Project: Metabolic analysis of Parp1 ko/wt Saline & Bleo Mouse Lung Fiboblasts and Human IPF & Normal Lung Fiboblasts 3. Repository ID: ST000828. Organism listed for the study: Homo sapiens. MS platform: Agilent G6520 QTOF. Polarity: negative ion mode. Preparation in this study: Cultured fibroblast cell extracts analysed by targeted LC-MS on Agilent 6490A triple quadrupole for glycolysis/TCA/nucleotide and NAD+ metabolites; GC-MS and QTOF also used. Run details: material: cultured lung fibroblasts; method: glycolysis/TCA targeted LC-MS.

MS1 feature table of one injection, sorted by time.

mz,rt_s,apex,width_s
325.021,2016,5.6e2,9
248.039,2017,9.0e2,17
715.975,2017,7.6e2,43
116.928,2017,7.3e2,79
211.064,2017,5.8e2,17
314.904,2017,5.7e2,8
183.005,2017,5.2e2,18
269.250,2018,6.6e2,12
150.932,2018,4.9e2,20
1036.061,2019,4.8e2,27
234.005,2020,6.0e2,15
608.607,2020,5.3e2,10
271.161,2020,5.2e2,15
136.893,2021,9.5e2,4
286.103,2021,5.0e2,26
234.921,2022,7.6e2,19
225.078,2022,6.7e2,12
339.028,2022,5.6e2,14
709.935,2022,4.7e2,19
994.028,2023,6.1e2,60
250.037,2023,6.1e2,45
181.001,2023,5.5e2,16
1005.001,2023,5.3e2,9
192.957,2023,5.1e2,11
339.034,2024,5.8e2,7
116.926,2025,6.0e2,9
262.065,2025,5.9e2,21
121.031,2026,1.0e3,12
136.936,2026,9.3e2,15
417.072,2026,9.2e2,82
174.990,2026,7.2e2,22
176.991,2026,6.9e2,8
325.017,2027,8.3e2,13
314.909,2027,6.5e2,7
311.167,2027,6.4e2,12
274.049,2028,5.0e2,6
234.923,2029,6.2e2,21
449.097,2029,5.5e2,29
281.247,2031,1.3e3,51
223.020,2031,6.7e2,42
151.050,2031,6.7e2,18
274.054,2031,6.5e2,6
265.147,2031,5.5e2,22
693.976,2032,7.1e2,7
357.936,2032,4.8e2,12
150.933,2034,5.2e2,16
146.027,2034,5.1e2,8
253.217,2035,1.0e3,45
968.988,2036,5.7e2,8
305.018,2037,6.9e2,14
234.002,2037,6.6e2,16
269.246,2037,6.4e2,15
709.944,2037,6.2e2,8
135.893,2037,5.6e2,22
129.092,2038,8.3e2,30
423.087,2038,4.7e2,12
293.177,2039,7.8e2,23
339.020,2039,6.2e2,11
176.985,2041,8.1e2,9
209.066,2041,5.6e2,12
174.953,2042,7.0e2,19
173.957,2042,6.3e2,65
311.168,2044,7.2e2,27
233.924,2045,7.0e2,65
223.023,2046,5.2e2,12
271.086,2047,7.4e2,70
314.903,2047,6.0e2,39
332.920,2047,5.9e2,10
339.030,2047,5.7e2,26
116.073,2049,4.8e2,33
999.011,2050,5.8e2,15
234.919,2050,5.2e2,7
151.048,2050,5.2e2,9
1036.073,2050,4.7e2,27
195.905,2051,8.7e2,21
225.079,2051,5.6e2,18
190.013,2051,4.7e2,9
449.096,2052,6.2e2,7
276.935,2052,5.6e2,7
121.033,2054,9.8e2,6
357.929,2054,6.9e2,34
116.926,2054,5.8e2,11
347.012,2054,5.4e2,36
196.903,2054,5.3e2,22
345.087,2054,5.1e2,7
150.934,2055,5.9e2,16
115.039,2055,5.5e2,12
142.020,2055,4.8e2,8
417.072,2057,7.4e2,22
299.005,2057,6.2e2,10
151.046,2057,5.9e2,13
249.972,2058,5.8e2,22
262.060,2058,5.7e2,8
286.104,2058,4.7e2,20
174.954,2059,9.1e2,42
271.083,2059,6.8e2,31
274.050,2059,6.5e2,25
263.053,2060,9.2e2,66
116.929,2060,5.2e2,8
599.091,2060,4.7e2,8
